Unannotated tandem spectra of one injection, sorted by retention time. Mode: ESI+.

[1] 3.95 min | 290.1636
peak_mz	I
290.1635	19
273.1369	19
227.1300	33
185.1193	20
169.0878	100
167.1084	16
139.1135	28
127.0769	37
123.0816	16
121.1025	19
111.0453	30
109.0660	39
101.0608	27
81.0708	20

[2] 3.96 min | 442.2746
peak_mz	I
442.2744	100
425.2461	12
354.7963	9
228.1365	12
206.1198	90
205.1364	12
149.0616	16
120.0821	10
107.0504	74
102.0925	12
86.0972	17
84.0817	16
72.0816	75
70.0659	24

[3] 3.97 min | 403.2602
peak_mz	I
290.1748	9
288.1375	10
215.1416	23
189.1254	12
187.1461	14
173.1306	13
159.0786	11
143.1192	13
142.1241	10
132.1039	10
86.0974	100
74.0609	17
72.0817	13
69.0708	9

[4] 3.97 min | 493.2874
peak_mz	I
493.2869	100
265.0899	36
251.0733	19
229.2047	9
155.1191	36
120.0585	35
119.0506	27
112.1136	11
100.0771	9
98.0976	15
91.0551	16
86.0973	9
84.0816	13
70.0660	13

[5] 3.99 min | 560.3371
peak_mz	I
429.2421	4
348.1804	6
342.2078	8
330.1699	8
300.1588	10
261.1482	6
219.1372	4
213.1617	16
185.1666	16
132.1032	11
102.0562	7
86.0974	100
84.0453	10
72.0816	27

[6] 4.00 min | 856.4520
peak_mz	I
856.4442	7
643.3352	42
397.2106	16
369.2168	7
284.1267	48
256.1311	12
187.0735	8
155.0833	75
127.0881	29
102.0561	10
86.0973	18
84.0454	7
72.0816	24
70.0659	100

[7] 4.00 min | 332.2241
peak_mz	I
259.1929	5
203.1304	6
201.1257	34
173.1304	100
139.1133	6
132.1034	7
128.1082	16
121.1028	5
116.0720	4
87.0561	9
86.0973	85
72.0816	5
69.0706	9
60.0453	22

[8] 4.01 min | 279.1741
peak_mz	I
279.1723	6
219.0591	8
204.0458	1
201.0486	6
173.0533	1
166.0878	5
149.0249	16
124.0882	1
120.0820	14
108.0455	1
92.0506	1
86.0973	100
69.0706	10
57.0708	1

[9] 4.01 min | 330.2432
peak_mz	I
231.1723	3
199.1462	27
185.1671	2
171.1510	30
155.1182	1
132.1036	2
86.0972	8
72.0815	100
55.0551	5

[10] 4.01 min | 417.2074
peak_mz	I
417.2027	54
253.1572	58
247.1134	7
236.1302	87
202.1095	15
165.0562	38
145.0516	9
123.0454	100
99.0451	6
86.0972	22
84.0819	9
72.0816	89
70.0659	22
55.0550	6

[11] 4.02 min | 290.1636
peak_mz	I
290.1630	21
273.1357	25
227.1298	35
185.1193	15
169.0878	100
167.1089	17
139.1133	21
127.0766	33
123.0817	20
121.1024	20
111.0452	24
109.0660	39
101.0609	33
81.0708	20

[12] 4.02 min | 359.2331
peak_mz	I
246.1464	6
228.1365	32
200.1416	54
183.1149	13
166.0882	8
155.1197	12
141.1038	12
138.0928	4
113.1082	4
98.0248	3
96.0818	4
87.0564	13
86.0973	100
69.0707	11

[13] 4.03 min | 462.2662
peak_mz	I
417.2065	100
345.7947	6
262.1223	16
253.1573	45
236.1303	75
205.1002	11
188.0727	13
165.0565	31
159.0932	5
148.1765	6
123.0454	77
86.0973	34
84.0456	7
72.0816	75

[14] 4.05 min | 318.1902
peak_mz	I
318.1889	17
205.1022	37
188.0753	37
159.0959	3
146.0639	14
144.0844	2
141.1060	3
130.0688	2
124.0508	1
123.0471	4
118.0680	2
91.0564	1
86.0985	100
69.0717	10

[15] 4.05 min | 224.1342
peak_mz	I
224.1338	100
165.0587	39
121.0679	23
119.0523	8
113.9666	3
105.0473	3
103.0568	4
95.0517	6
93.0723	63
91.0565	18
79.0562	22
77.0405	2
60.0825	6
58.0668	11

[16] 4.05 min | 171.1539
peak_mz	I
171.1534	100
153.0951	7
148.9808	33
130.9697	17
125.0993	8
111.0833	15
111.0471	7
107.9531	7
93.0723	6
89.9420	17
89.0732	83
83.0876	34
72.0462	92
55.0559	24

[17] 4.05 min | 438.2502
peak_mz	I
438.2522	41
317.1617	2
292.2109	29
275.1837	7
274.1990	3
221.1355	4
204.1081	47
203.1239	3
147.0485	100
120.0847	4
119.0527	16
91.0568	4
86.0988	2
72.0829	24

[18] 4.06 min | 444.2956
peak_mz	I
313.1963	37
245.1934	23
214.1252	46
200.1089	97
186.1294	12
183.0819	28
169.1022	10
166.0544	21
132.1062	9
89.0736	55
86.0990	65
84.0469	13
72.0830	100
55.0561	9

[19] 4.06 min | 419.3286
peak_mz	I
339.2384	13
321.2263	5
276.2028	8
275.2206	8
149.0278	85
127.1523	7
123.0479	9
91.0570	6
86.0990	11
85.1038	50
84.0833	7
72.0830	16
71.0877	100
57.0718	41

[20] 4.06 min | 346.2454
peak_mz	I
306.6854	4
215.1455	40
187.1496	100
143.1219	6
142.1269	11
101.0738	26
86.0990	63
84.0470	7
74.0622	26
70.0673	11
69.0723	4
58.0672	4
56.0516	8
52.0213	3

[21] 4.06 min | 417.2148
peak_mz	I
417.2140	58
399.2038	3
253.1623	63
247.1188	4
236.1352	96
235.1517	6
165.0596	36
137.0635	5
123.0478	100
99.0470	2
86.0990	12
72.0830	93
71.0877	3
70.0673	5

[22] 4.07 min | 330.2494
peak_mz	I
326.8739	2
292.3389	2
231.1771	4
199.1504	26
181.9013	2
171.1544	31
122.0375	2
106.9339	2
105.1238	2
93.0653	2
86.0991	4
72.0830	100
60.0403	1
55.0561	6

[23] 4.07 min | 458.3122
peak_mz	I
327.2140	10
231.1777	5
228.1411	47
211.1146	11
194.0869	4
183.1181	6
182.1341	4
132.1060	4
117.1057	20
101.0742	5
86.0989	8
84.0469	9
72.0830	100
55.0562	8

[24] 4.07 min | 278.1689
peak_mz	I
243.1295	9
165.0956	8
143.0751	7
125.0637	16
123.0842	13
115.0789	100
109.0682	7
101.0627	13
97.0677	79
81.0722	12
79.0567	7
69.0720	14
57.0354	16
55.0562	13

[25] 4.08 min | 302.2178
peak_mz	I
256.1982	5
256.1237	4
238.1869	3
229.9192	2
213.7626	2
189.1287	6
171.1180	20
147.0839	2
143.1222	40
132.1060	10
86.0990	100
75.0575	6
69.0720	7

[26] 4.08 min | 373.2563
peak_mz	I
355.2436	23
242.1563	17
225.1310	6
224.1464	8
214.1613	12
197.1347	19
196.1505	25
132.1060	37
129.0694	6
101.0739	6
86.0990	100
84.0469	32
83.0628	27
69.0720	7

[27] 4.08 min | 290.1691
peak_mz	I
290.1688	19
273.1411	22
227.1343	40
185.1230	20
169.0911	100
167.1120	17
139.1158	18
127.0794	35
123.0841	15
121.1050	19
111.0474	28
109.0681	41
101.0629	28
81.0723	14

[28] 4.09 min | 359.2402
peak_mz	I
245.1937	5
228.1411	38
200.1454	88
183.1182	16
155.1225	25
141.1067	27
132.1062	7
110.0274	5
107.0527	4
98.0264	7
87.0579	9
86.0990	100
84.0831	4
69.0720	10

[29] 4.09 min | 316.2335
peak_mz	I
260.2007	1
203.1468	2
185.1343	25
157.1384	50
139.1164	1
135.1246	1
132.1060	5
86.0991	100
69.0722	6

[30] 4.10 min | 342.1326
peak_mz	I
307.0939	97
227.1347	26
225.1189	100
209.1237	29
207.1080	27
191.1124	16
189.0964	23
163.1168	14
161.1010	25
133.1049	10
111.0837	12
111.0473	11
109.0317	31
107.0523	13

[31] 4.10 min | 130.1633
peak_mz	I
130.1630	100
113.9672	3
107.9537	3
89.9427	5
88.1147	55
87.0066	16
85.0673	3
84.0834	4
84.0471	2
78.0011	4
74.0986	11
74.0259	11
71.9316	4
57.0718	7

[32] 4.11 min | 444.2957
peak_mz	I
313.1958	17
231.1768	13
214.1248	43
200.1090	13
197.0975	6
186.1293	12
169.1020	14
141.1063	5
127.0904	7
89.0736	8
87.0580	4
86.0989	15
72.0829	100
55.0561	7

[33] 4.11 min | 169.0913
peak_mz	I
169.0912	21
151.0800	9
127.0792	26
123.0842	41
111.0475	42
109.0682	100
109.0316	2
99.0835	7
95.0886	3
85.0675	7
81.0723	43
79.0566	11
69.0357	13
67.0564	2

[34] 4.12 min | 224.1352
peak_mz	I
224.1349	100
165.0596	36
121.0685	23
119.0527	8
113.9671	4
105.0479	4
103.0574	4
95.0521	4
93.0727	60
91.0570	17
79.0566	21
77.0409	3
60.0828	7
58.0672	12

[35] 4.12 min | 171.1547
peak_mz	I
171.1543	95
148.9816	43
130.9705	21
125.0996	20
111.0839	26
107.9537	12
107.0888	14
89.9427	25
89.0736	89
86.0989	14
83.0880	35
72.0466	100
69.0720	11
55.0562	32

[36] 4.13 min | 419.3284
peak_mz	I
347.9823	5
339.2378	6
276.2056	6
240.2321	5
149.0279	95
137.1180	4
127.1519	15
86.0989	18
85.1037	58
71.0877	100
70.0673	9
69.0719	5
63.0498	5
57.0718	38

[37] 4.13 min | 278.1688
peak_mz	I
243.1293	8
169.0911	9
143.0742	11
125.0637	25
123.0840	9
115.0789	100
109.0681	10
101.0628	14
97.0677	100
81.0723	7
79.0566	9
69.0720	16
57.0355	17
55.0562	17

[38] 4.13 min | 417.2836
peak_mz	I
268.1737	19
245.1932	18
236.1352	5
187.1502	4
173.0973	6
155.0864	5
145.1015	7
123.0479	6
100.0787	6
86.0990	100
74.0623	6
72.0829	8
70.0673	8
69.0720	5

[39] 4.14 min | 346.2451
peak_mz	I
233.1566	9
215.1455	58
187.1500	100
158.0013	4
143.1226	7
142.1273	13
101.0741	23
98.0991	5
86.0990	93
84.0465	5
81.0725	6
74.0623	35
58.0670	5
56.0514	12

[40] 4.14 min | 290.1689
peak_mz	I
290.1677	22
273.1412	29
227.1347	41
185.1223	17
169.0909	100
167.1115	15
139.1160	15
127.0791	40
123.0842	24
121.1048	22
111.0475	25
109.0682	43
101.0627	34
81.0723	16

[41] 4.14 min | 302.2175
peak_mz	I
267.1286	3
256.1236	3
231.0436	2
204.9225	2
189.1294	2
171.1178	32
156.0572	2
143.1222	77
132.1060	12
123.1201	3
86.0990	100
84.9027	2
75.0575	15
69.0720	4

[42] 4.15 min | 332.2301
peak_mz	I
259.1972	10
203.1337	7
201.1294	44
173.1336	100
153.0587	3
139.1160	7
132.1059	7
128.1108	9
121.1048	6
116.0741	7
87.0578	15
86.0989	89
69.0720	4
60.0464	24

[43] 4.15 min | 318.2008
peak_mz	I
303.1500	7
301.1646	33
283.1263	7
273.1664	6
236.0327	5
205.1028	43
188.0762	49
170.0650	11
159.0966	54
146.0644	21
144.0850	23
132.0849	23
130.0689	11
86.0989	100

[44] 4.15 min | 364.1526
peak_mz	I
364.1524	23
328.1310	8
282.1243	7
229.0964	15
225.1191	8
199.1502	22
171.1543	31
166.0913	6
152.0614	10
122.0308	19
109.0317	7
76.0238	10
72.0829	100
55.0561	9

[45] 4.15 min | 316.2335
peak_mz	I
274.8920	2
204.1386	3
203.1460	6
191.9268	2
185.1339	34
157.1383	36
156.0147	2
132.1057	9
132.0965	2
86.0990	100
69.0719	6
51.0556	2
50.0809	1

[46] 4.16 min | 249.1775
peak_mz	I
213.1553	83
195.1442	100
177.1331	24
167.1484	39
149.1376	33
107.0889	30
97.0678	43
95.0883	38
93.0728	56
83.0516	34
81.0724	77
79.0564	27
67.0565	50
55.0562	29

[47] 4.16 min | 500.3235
peak_mz	I
482.3120	2
316.1964	19
298.1852	6
229.1615	62
185.1339	5
185.0978	5
169.1377	2
157.1382	5
157.1021	9
139.0908	2
132.1058	4
86.0990	26
72.0828	7
70.0673	100

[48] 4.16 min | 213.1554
peak_mz	I
213.1541	62
195.1443	45
177.0960	21
109.0682	100
107.0888	74
97.1040	29
97.0678	48
93.0727	46
83.0880	25
83.0516	25
81.0724	45
71.0514	33
67.0563	26
55.0562	34

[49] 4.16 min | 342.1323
peak_mz	I
307.0941	64
229.1624	29
227.1347	14
225.1192	65
211.1505	12
209.1232	23
207.1080	17
191.1122	18
189.0968	11
183.1546	14
109.0321	16
107.0524	16
86.0991	21
70.0673	100

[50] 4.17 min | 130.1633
peak_mz	I
130.1630	100
113.9670	2
107.9534	2
89.9425	3
88.1147	52
87.0067	19
86.0990	2
85.0672	2
84.0833	5
84.0469	4
74.0987	11
74.0259	9
71.9314	3
57.0719	8

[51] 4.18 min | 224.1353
peak_mz	I
224.1348	100
200.9779	3
177.9620	3
165.0596	34
155.9796	3
121.0684	23
119.0529	7
105.0479	3
95.0519	5
93.0727	63
91.0570	17
79.0566	22
60.0828	10
58.0671	12

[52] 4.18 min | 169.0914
peak_mz	I
169.0911	14
151.0798	6
127.0790	14
123.0842	45
111.0835	3
111.0474	33
109.0681	100
99.0834	3
95.0882	3
85.0675	4
81.0723	51
79.0565	11
69.0356	9
67.0563	4

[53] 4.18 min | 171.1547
peak_mz	I
171.1543	100
153.0956	15
148.9815	33
130.9706	13
125.1000	49
111.0838	72
107.0886	16
93.0726	18
89.9426	21
89.0736	91
83.0880	50
72.0466	84
69.0721	18
55.0562	36

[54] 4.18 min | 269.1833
peak_mz	I
269.1826	100
251.1719	8
233.1607	12
197.1227	19
179.1119	19
135.0842	22
133.1050	20
119.0893	9
109.1044	8
107.0887	14
105.0730	13
95.0885	20
93.0726	13
81.0723	18

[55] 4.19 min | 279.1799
peak_mz	I
279.1780	10
219.0633	47
204.0505	9
201.0523	32
173.0565	7
149.0278	77
124.0906	9
120.0844	100
116.0822	8
115.0787	7
98.0712	8
97.0675	9
92.0522	8
86.0990	76

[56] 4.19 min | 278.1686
peak_mz	I
243.1298	12
169.0909	7
143.0746	11
125.0637	22
123.0840	11
115.0789	98
109.0682	8
107.0523	7
101.0628	12
97.0677	100
79.0566	9
69.0720	17
57.0354	13
55.0561	10

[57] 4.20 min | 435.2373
peak_mz	I
435.2350	12
329.1914	14
320.1688	22
292.1738	21
214.1250	69
186.1293	100
169.1022	32
141.1064	31
127.0907	29
116.0741	80
107.0524	56
87.0578	26
72.0829	83
70.0672	22

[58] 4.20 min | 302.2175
peak_mz	I
271.7476	1
256.1227	4
171.1179	29
143.1223	73
132.1059	11
86.0990	100
75.0574	1

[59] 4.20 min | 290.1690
peak_mz	I
290.1695	22
273.1408	34
237.1200	15
227.1347	34
185.1228	14
169.0909	100
167.1118	15
139.1159	23
127.0792	25
123.0842	27
121.1049	21
111.0471	28
109.0681	52
101.0627	28

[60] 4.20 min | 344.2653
peak_mz	I
255.0739	2
245.1928	4
231.1775	2
227.1812	5
213.1658	21
199.1863	7
185.1705	34
140.0144	1
127.9632	1
86.0990	100
72.0829	43
69.0719	4
55.0561	3
51.9309	1

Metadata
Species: Mus musculus
Instrument: Q Exactive
Study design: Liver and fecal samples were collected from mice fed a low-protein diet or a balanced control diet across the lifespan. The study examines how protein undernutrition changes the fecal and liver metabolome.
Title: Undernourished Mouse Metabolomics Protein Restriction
